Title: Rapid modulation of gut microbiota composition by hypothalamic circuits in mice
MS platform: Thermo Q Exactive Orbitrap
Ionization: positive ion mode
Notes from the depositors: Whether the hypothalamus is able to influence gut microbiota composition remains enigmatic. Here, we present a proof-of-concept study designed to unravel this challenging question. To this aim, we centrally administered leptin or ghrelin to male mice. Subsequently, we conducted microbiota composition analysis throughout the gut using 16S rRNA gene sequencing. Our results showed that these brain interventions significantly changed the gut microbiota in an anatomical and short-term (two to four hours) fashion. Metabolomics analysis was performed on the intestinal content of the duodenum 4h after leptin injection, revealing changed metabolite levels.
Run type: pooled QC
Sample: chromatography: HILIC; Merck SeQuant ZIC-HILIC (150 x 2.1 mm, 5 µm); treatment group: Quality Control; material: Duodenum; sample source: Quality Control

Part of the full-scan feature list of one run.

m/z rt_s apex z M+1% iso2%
61.040 193 5.6e6 - - -
91.053 193 1.4e6 - - -
162.058 197 4.0e6 - - -
61.040 200 2.3e8 1 1 -
121.072 200 2.5e7 - - -
132.102 200 1.9e6 - - -
238.099 203 7.1e6 1 14 31
170.117 207 1.7e6 1 11 -
118.086 207 1.3e6 - - -
151.061 210 1.9e6 - - -
224.083 210 1.4e6 - - -
284.331 213 2.1e6 1 18 -
130.159 213 1.9e6 1 8 -
100.076 213 1.3e6 - - -
95.060 216 6.8e6 - - -
83.060 220 6.2e7 - - -
325.227 220 1.8e6 1 20 -
242.284 220 1.4e6 1 15 -
148.043 223 6.8e6 1 5 5
214.253 223 2.5e6 - - -
95.060 229 6.6e6 - - -
517.331 233 1.1e7 1 28 3
500.304 233 4.1e6 1 27 3
200.237 236 1.4e6 - - -
130.159 239 8.6e6 - - -
182.190 239 2.8e6 1 12 -
531.310 242 8.2e6 1 27 2
238.099 242 5.9e6 1 14 33
122.096 255 2.7e6 1 8 -
268.104 262 3.5e7 1 11 1
139.050 265 9.1e6 1 6 -
90.091 265 2.6e6 - - -
130.159 269 1.7e6 - - -
137.046 275 2.5e8 1 0 -
273.084 275 2.1e7 1 10 2
138.049 275 1.4e7 1 2 -
138.043 275 3.7e6 1 4 -
83.060 278 7.8e7 1 5 -
81.045 278 1.6e7 1 5 -
95.060 278 7.1e6 - - -
151.061 278 1.8e6 - - -
114.066 281 4.8e6 - - -
130.086 281 2.3e6 - - -
116.071 281 1.3e6 1 6 -
136.062 285 3.9e6 1 6 -
122.096 285 3.2e6 1 9 -
189.087 291 4.0e6 1 7 -
138.128 291 2.1e6 1 9 -
130.159 291 1.9e6 - - -
226.144 294 2.3e6 1 12 -
132.102 294 2.2e6 - - -
377.145 298 3.3e6 1 17 2
95.060 301 6.7e6 - - -
153.041 311 6.3e6 1 5 -
448.342 314 2.8e6 1 28 -
454.389 314 2.4e6 1 28 -
130.086 314 1.7e6 - - -
84.081 314 1.7e6 - - -
83.060 317 8.2e7 - - -
426.358 317 1.1e7 1 27 -
428.373 317 6.9e6 1 26 4
452.373 317 1.2e6 1 29 -
424.342 324 1.3e7 1 27 -
400.342 327 1.8e7 1 25 3
398.326 330 3.0e6 1 24 -
533.325 334 2.2e7 1 31 4
81.045 334 1.4e7 - - -
95.060 334 6.9e6 1 6 -
516.299 334 2.8e6 1 28 3
382.295 334 2.0e6 1 23 2
396.310 334 1.7e6 1 24 -
151.061 334 1.6e6 - - -
83.060 337 7.7e7 1 5 -
370.295 340 2.4e6 1 25 -
146.118 343 5.5e6 1 8 -
372.310 343 4.2e6 1 23 3
368.279 343 1.7e6 1 21 -
531.310 350 2.3e7 1 29 -
81.045 350 1.5e7 - - -
514.283 350 2.9e6 1 28 2
84.081 350 1.8e6 - - -
151.061 350 1.7e6 - - -
344.279 353 1.5e6 1 19 -
132.102 360 1.9e6 - - -
130.086 360 1.6e6 - - -
130.159 360 1.4e6 - - -
102.128 363 1.5e6 1 6 -
506.278 363 1.4e6 1 27 -
81.045 373 1.5e7 1 5 1
95.060 373 6.8e6 - - -
144.982 373 2.4e6 - - -
151.061 373 1.8e6 - - -
130.159 373 1.5e6 - - -
84.064 376 5.1e6 - - -
84.081 376 2.6e6 - - -
88.112 376 2.0e6 - - -
480.277 376 1.8e6 1 30 3
113.107 376 1.4e6 1 7 -
533.326 383 2.0e7 1 28 4
88.112 383 1.8e7 1 6 -
